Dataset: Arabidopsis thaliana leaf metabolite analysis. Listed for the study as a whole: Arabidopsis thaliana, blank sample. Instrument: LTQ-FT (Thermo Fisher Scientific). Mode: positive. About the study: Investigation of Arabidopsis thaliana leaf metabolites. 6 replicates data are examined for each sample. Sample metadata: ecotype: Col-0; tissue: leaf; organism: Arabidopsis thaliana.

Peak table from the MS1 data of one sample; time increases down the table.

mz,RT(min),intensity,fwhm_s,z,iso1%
236.184,24.42,2.7e4,17,-,-
404.228,24.43,2.1e4,6,-,-
379.039,24.43,1.7e4,16,-,-
1126.688,24.45,3.2e4,80,-,-
540.613,24.46,1.2e4,9,-,-
953.437,24.51,1.6e4,16,-,-
810.889,24.51,7.9e3,18,-,-
705.236,24.53,2.9e4,8,-,-
249.206,24.53,1.8e4,9,-,-
236.184,24.54,2.4e4,7,-,-
378.039,24.54,1.2e4,17,-,-
810.387,24.57,6.4e3,6,-,-
311.995,24.59,2.4e4,59,-,-
309.004,24.60,9.9e3,9,-,-
1146.754,24.62,1.4e4,10,-,-
898.368,24.68,1.6e4,6,-,-
236.184,24.74,2.4e4,8,-,-
1102.647,24.74,9.7e3,10,-,-
235.184,24.74,6.7e3,7,-,-
311.995,24.75,1.7e4,5,-,-
404.155,24.77,1.7e4,8,-,-
1101.639,24.78,7.3e3,6,-,-
271.188,24.80,1.4e4,28,-,-
308.002,24.82,4.6e4,4,-,-
409.110,24.82,3.2e4,7,-,-
236.184,24.82,2.9e4,8,-,-
309.004,24.86,9.8e3,6,-,-
610.293,24.86,7.6e3,7,-,-
1104.704,24.88,9.6e3,5,-,-
1146.752,24.89,9.0e3,8,-,-
271.188,24.95,1.4e4,59,-,-
898.371,24.97,1.4e4,12,-,-
311.001,24.98,1.0e4,26,-,-
311.995,25.00,2.1e4,20,-,-
1101.643,25.00,8.1e3,6,-,-
380.032,25.03,3.4e4,61,-,-
492.147,25.03,3.0e4,6,-,-
956.352,25.03,2.2e4,6,-,-
1078.440,25.03,1.9e4,6,1,68
308.113,25.04,3.3e4,7,-,-
